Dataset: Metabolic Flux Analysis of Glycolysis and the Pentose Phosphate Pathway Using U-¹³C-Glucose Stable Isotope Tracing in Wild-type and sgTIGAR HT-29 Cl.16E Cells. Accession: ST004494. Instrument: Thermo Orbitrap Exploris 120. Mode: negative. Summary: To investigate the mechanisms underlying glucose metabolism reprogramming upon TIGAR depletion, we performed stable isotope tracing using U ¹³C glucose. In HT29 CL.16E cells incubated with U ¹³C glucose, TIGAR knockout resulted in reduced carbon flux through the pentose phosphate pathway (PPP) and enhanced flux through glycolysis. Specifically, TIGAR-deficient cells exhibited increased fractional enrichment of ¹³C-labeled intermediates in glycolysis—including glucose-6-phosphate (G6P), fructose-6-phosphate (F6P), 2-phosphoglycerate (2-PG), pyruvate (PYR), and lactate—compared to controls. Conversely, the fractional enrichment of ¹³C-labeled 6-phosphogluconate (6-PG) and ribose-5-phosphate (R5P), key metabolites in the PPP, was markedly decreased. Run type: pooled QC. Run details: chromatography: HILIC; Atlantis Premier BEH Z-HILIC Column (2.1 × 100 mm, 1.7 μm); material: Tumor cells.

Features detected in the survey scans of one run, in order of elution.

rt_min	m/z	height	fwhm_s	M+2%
4.22	106.7838	1.4e6	7	-
4.22	879.5459	1.4e6	6	-
4.22	127.0013	1.3e6	12	-
4.23	472.0369	1.1e6	6	-
4.23	211.0013	1.1e6	2	-
4.23	96.7570	7.9e5	2	-
4.24	124.0016	9.0e5	5	-
4.24	591.0247	7.4e5	13	-
4.24	982.0420	6.1e5	2	-
4.24	97.7837	5.2e5	6	-
4.25	701.0725	8.6e5	2	-
4.25	364.9788	8.5e5	7	-
4.25	96.7568	6.5e5	1	-
4.26	800.0492	1.4e6	7	-
4.26	973.5293	1.7e6	5	-
4.26	891.0251	1.7e6	6	-
4.26	921.0487	1.3e6	4	-
4.26	201.0255	1.0e6	9	-
4.26	809.0218	8.8e5	2	-
4.26	96.7570	6.4e5	2	-
4.26	137.7588	5.8e5	1	-
4.26	106.8952	5.3e5	2	-
4.27	633.0075	1.1e6	6	-
4.27	76.2561	7.7e5	3	-
4.27	1003.5528	7.1e5	3	-
4.27	223.0128	9.9e5	8	-
4.28	305.0387	8.0e5	6	-
4.29	469.0115	1.2e6	3	-
4.29	944.0069	1.1e6	3	-
4.29	223.0271	9.5e5	2	-
4.29	470.0214	6.6e5	5	-
4.29	716.0209	6.4e5	4	-
4.29	469.0511	1.4e6	2	-
4.29	932.5280	1.2e6	6	-
4.30	633.0692	1.3e6	4	-
4.30	190.0156	7.7e5	2	-
4.30	76.2560	6.0e5	2	-
4.30	492.9903	1.4e6	13	-
4.30	600.0310	1.0e6	2	-
4.30	1015.0322	9.8e5	5	-
4.30	657.9996	9.0e5	15	-
4.30	436.0248	7.6e5	2	-
4.30	528.9847	6.3e5	4	-
4.31	108.0125	8.0e5	2	-
4.31	764.0367	7.1e5	2	-
4.31	99.0063	6.2e5	5	-
4.31	518.0275	5.1e5	2	-
4.31	168.9894	5.5e5	2	-
4.32	813.0153	1.4e6	11	-
4.32	850.0233	7.7e5	6	-
4.32	977.0206	6.4e5	4	-
4.32	224.0267	5.1e5	1	-
4.32	895.0182	1.0e6	14	-
4.32	1026.0100	8.6e5	9	-
4.32	985.5109	8.1e5	4	-
4.32	370.0109	4.4e5	6	-
4.32	202.0755	4.1e5	2	-
4.33	1014.5309	1.8e6	5	-
4.33	427.0187	1.3e6	13	-
4.33	903.5078	6.6e5	6	-
4.33	732.0159	5.3e5	5	-
4.33	178.7610	3.6e5	2	-
4.33	241.0929	6.0e5	5	-
4.33	130.0874	5.2e5	5	-
4.33	783.0263	4.8e5	5	-
4.33	140.9989	4.3e5	2	-
4.33	305.0139	1.6e6	5	-
4.33	822.0061	1.3e6	14	-
4.33	469.0115	9.9e5	3	-
4.33	307.9976	5.3e5	11	-
4.33	611.0724	4.8e5	5	-
4.34	854.9994	6.0e5	3	-
4.34	809.0224	4.3e5	2	-
4.34	509.0216	1.7e6	9	-
4.34	447.0348	8.8e5	11	-
4.35	137.7591	3.6e5	2	-
4.35	862.5058	8.3e5	3	-
4.35	403.0000	8.0e5	2	-
4.35	223.0128	6.2e5	2	-
4.35	472.0036	4.8e5	9	-
4.36	345.0155	1.3e6	15	-
4.36	485.0032	1.2e6	16	-
4.36	1043.5522	5.2e5	6	-
4.36	116.0717	4.3e5	4	-
4.36	554.0069	6.1e5	11	-
4.36	568.0094	5.4e5	4	-
4.36	814.0192	4.1e5	2	-
4.36	320.9970	3.6e5	8	-
4.36	96.7571	3.5e5	3	-
4.37	944.5083	5.3e5	4	-
4.37	120.0316	3.9e5	2	-
4.37	423.1120	8.9e5	2	-
4.37	119.0543	5.7e5	2	-
4.37	365.0315	4.0e5	6	-
4.37	135.0299	3.6e5	2	-
4.37	181.0288	3.5e5	3	-
4.37	1045.0558	3.2e5	2	-
4.38	410.9872	1.7e6	10	-
4.38	780.0015	8.9e5	5	-
4.38	650.0125	6.7e5	5	-
4.38	328.0449	5.3e5	5	-
4.38	633.0696	4.5e5	3	-
4.38	997.4901	3.5e5	4	-
4.38	607.2248	3.5e5	3	-
4.38	569.0039	2.4e5	5	-
4.38	862.0039	9.8e5	9	-
4.38	955.9876	4.5e5	4	-
4.38	739.0630	2.3e5	6	-
4.38	387.0432	7.4e5	4	-
4.38	342.1123	4.1e5	3	-
4.38	882.0508	2.5e5	2	-
4.39	492.0510	1.2e6	6	-
4.39	141.0227	5.1e5	3	-
4.39	305.0789	5.1e5	4	-
4.39	91.2231	2.0e5	3	-
4.39	263.0125	5.4e5	3	-
4.39	1037.9903	3.8e5	4	-
4.39	528.9851	3.0e5	3	-
4.39	863.0065	1.9e5	2	-
4.40	387.0129	5.3e5	2	-
4.40	223.0130	3.8e5	4	-
4.40	741.0044	2.6e5	5	-
4.40	247.0451	3.2e5	4	-
4.40	874.4863	3.1e5	5	-
4.40	915.4873	2.5e5	5	-
4.40	657.0603	2.4e5	4	-
4.40	446.9818	2.1e5	5	-
4.40	882.0186	1.9e5	4	-
4.41	996.9893	4.0e5	5	-
4.41	873.9847	6.6e5	7	-
4.41	821.5042	3.7e5	4	-
4.41	1010.0353	2.2e5	2	-
4.41	775.0789	2.1e5	5	-
4.41	335.1478	2.1e5	4	-
4.41	992.9954	2.0e5	2	-
4.42	1008.9696	7.3e5	2	-
4.42	967.9676	3.4e5	3	-
4.42	751.4815	2.7e5	3	-
4.42	881.9716	2.5e5	3	-
4.42	938.0814	2.2e5	4	-
4.42	738.0600	9.4e5	6	-
4.42	832.9832	8.2e5	5	-
4.42	791.9818	6.2e5	7	-
4.42	885.9651	3.5e5	6	-
4.42	845.4649	2.3e5	5	-
4.42	529.0381	2.2e5	6	-
4.42	590.9675	2.2e5	7	-
4.42	203.0231	2.1e5	7	-
4.42	697.9971	1.9e5	3	-
4.42	910.9928	1.8e5	3	-
4.43	574.0539	1.1e6	6	-
4.43	656.0571	9.7e5	6	-
4.43	410.0479	9.7e5	6	-
4.43	820.0632	6.5e5	6	-
4.43	914.9864	5.6e5	4	-
4.43	984.0688	3.5e5	3	-
4.43	902.0660	3.3e5	6	-
4.43	610.9881	2.4e5	4	-
4.43	101.0608	2.1e5	23	-
4.43	709.9786	4.3e5	7	-
4.43	223.0275	4.2e5	4	-
4.43	739.5006	2.1e5	3	-
4.43	750.9802	5.2e5	5	-
4.43	636.0098	4.7e5	9	-
4.43	836.9763	3.6e5	9	-
4.43	860.9950	2.9e5	3	-
4.43	833.4843	2.8e5	6	-
4.44	718.0130	3.8e5	6	-
4.44	1000.9825	2.8e5	6	-
4.44	1009.9729	2.4e5	4	-
4.44	486.0067	2.0e5	3	-
4.44	390.0006	6.2e5	9	-
4.44	778.9923	3.1e5	8	-
4.44	364.9789	2.5e5	2	-
4.45	305.0118	3.4e5	3	-
4.45	918.9795	3.3e5	6	-
4.45	696.9890	2.4e5	7	-
4.45	387.0128	2.4e5	2	-
4.45	614.9859	1.9e5	5	-
4.45	762.9607	3.5e5	7	-
4.45	852.9512	2.3e5	5	-
4.45	886.4675	2.0e5	2	-
4.46	114.0561	6.3e5	10	-
4.46	225.9945	6.0e5	5	-
4.46	672.9706	4.3e5	6	-
4.46	1009.4696	1.9e5	3	-
4.47	143.9914	1.6e6	9	-
4.47	201.0255	1.1e6	7	-
4.47	844.9638	5.7e5	6	-
4.47	754.9735	3.5e5	8	-
4.47	803.9622	3.2e5	4	-
4.47	792.4832	2.9e5	4	-
4.47	893.9525	2.5e5	5	-
4.47	799.9686	2.2e5	6	-
4.47	926.9667	7.1e5	7	-
4.47	938.9469	2.5e5	1	-
4.47	897.9465	2.0e5	5	-
4.47	423.1120	2.3e5	3	-
4.47	1032.9308	1.9e5	5	-
4.48	168.9894	6.9e5	9	-
